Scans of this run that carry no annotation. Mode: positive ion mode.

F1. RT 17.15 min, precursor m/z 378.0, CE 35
310.0 100

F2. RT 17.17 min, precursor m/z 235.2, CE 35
86.1 100

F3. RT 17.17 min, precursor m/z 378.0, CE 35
310.0 100

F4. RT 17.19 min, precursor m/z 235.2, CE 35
86.1 100

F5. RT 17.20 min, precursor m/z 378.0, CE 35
310.0 100

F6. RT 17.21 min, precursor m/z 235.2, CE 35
86.1 100

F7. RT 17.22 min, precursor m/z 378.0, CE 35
310.0 100

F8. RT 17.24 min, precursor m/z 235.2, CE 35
86.1 100

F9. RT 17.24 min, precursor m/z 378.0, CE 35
310.0 100

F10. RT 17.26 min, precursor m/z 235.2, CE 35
86.1 100

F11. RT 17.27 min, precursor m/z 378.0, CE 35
310.0 100

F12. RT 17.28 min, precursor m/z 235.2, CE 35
86.1 100

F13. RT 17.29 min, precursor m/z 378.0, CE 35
310.0 100

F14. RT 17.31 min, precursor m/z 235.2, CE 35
86.1 100

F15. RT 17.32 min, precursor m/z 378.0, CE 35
310.0 100

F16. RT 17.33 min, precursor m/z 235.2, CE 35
86.1 100

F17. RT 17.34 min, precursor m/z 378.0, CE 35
310.0 100

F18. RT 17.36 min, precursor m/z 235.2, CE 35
86.1 100

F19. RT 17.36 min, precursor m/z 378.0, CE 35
310.0 100

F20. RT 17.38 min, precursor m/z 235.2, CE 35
86.1 100

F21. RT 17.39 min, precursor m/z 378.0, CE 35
310.0 100

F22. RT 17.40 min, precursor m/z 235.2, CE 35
86.1 100

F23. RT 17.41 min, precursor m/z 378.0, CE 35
310.0 100

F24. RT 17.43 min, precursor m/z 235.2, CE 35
86.1 100

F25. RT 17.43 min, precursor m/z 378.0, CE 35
310.0 100

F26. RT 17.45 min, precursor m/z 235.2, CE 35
86.1 100

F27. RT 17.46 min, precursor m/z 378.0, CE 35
310.0 100

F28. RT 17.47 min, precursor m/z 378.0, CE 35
310.0 100

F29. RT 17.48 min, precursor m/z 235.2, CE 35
86.1 100

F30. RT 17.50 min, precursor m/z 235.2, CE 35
86.1 100

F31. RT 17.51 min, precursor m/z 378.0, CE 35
310.0 100

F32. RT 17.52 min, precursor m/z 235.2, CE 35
86.1 100

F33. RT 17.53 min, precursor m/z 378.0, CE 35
310.0 100

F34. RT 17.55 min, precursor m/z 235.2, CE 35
86.1 100

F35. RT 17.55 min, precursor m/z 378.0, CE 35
310.0 100

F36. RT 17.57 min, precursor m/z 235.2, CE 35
86.1 100

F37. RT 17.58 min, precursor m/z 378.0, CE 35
310.0 100

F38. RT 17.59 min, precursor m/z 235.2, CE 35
86.1 100

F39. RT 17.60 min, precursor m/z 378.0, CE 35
310.0 100

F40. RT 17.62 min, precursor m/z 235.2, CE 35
86.1 100

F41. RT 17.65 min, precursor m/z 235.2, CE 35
86.1 100

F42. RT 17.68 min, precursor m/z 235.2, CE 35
86.1 100

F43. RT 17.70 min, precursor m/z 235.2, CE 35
86.1 100

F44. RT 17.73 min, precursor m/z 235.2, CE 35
86.1 100

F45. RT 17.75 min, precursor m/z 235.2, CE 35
86.1 100

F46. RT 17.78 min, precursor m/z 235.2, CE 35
86.1 100

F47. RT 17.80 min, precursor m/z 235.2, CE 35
86.1 100

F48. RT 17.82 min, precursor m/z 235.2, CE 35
86.1 100

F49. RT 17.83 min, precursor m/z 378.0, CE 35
310.0 100

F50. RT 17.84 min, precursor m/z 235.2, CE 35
86.1 100

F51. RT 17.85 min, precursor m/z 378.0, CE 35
310.0 100

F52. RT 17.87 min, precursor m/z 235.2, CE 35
86.1 100

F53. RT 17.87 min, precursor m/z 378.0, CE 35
310.0 100

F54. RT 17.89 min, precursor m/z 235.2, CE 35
86.1 100

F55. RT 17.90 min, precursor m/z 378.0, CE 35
310.0 100

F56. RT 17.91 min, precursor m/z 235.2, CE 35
86.1 100

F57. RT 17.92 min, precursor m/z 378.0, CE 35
310.0 100

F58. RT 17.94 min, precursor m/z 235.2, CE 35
86.1 100

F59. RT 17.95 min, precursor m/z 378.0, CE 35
310.0 100

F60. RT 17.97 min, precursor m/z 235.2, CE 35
86.1 100

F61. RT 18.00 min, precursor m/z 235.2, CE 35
86.1 100

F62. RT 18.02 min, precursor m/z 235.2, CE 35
86.1 100

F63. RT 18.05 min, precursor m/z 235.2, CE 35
86.1 100

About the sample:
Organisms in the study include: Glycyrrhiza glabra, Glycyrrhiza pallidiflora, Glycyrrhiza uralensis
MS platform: LTQ-FT (Thermo Fisher Scientific)
Sample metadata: tissue: leaf; organism: Glycyrrhiza glabra; isolate: KDRI2022_SE34_GG0001
Data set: Comparison of leaf metabolits among Glycyrrhiza species
Accession: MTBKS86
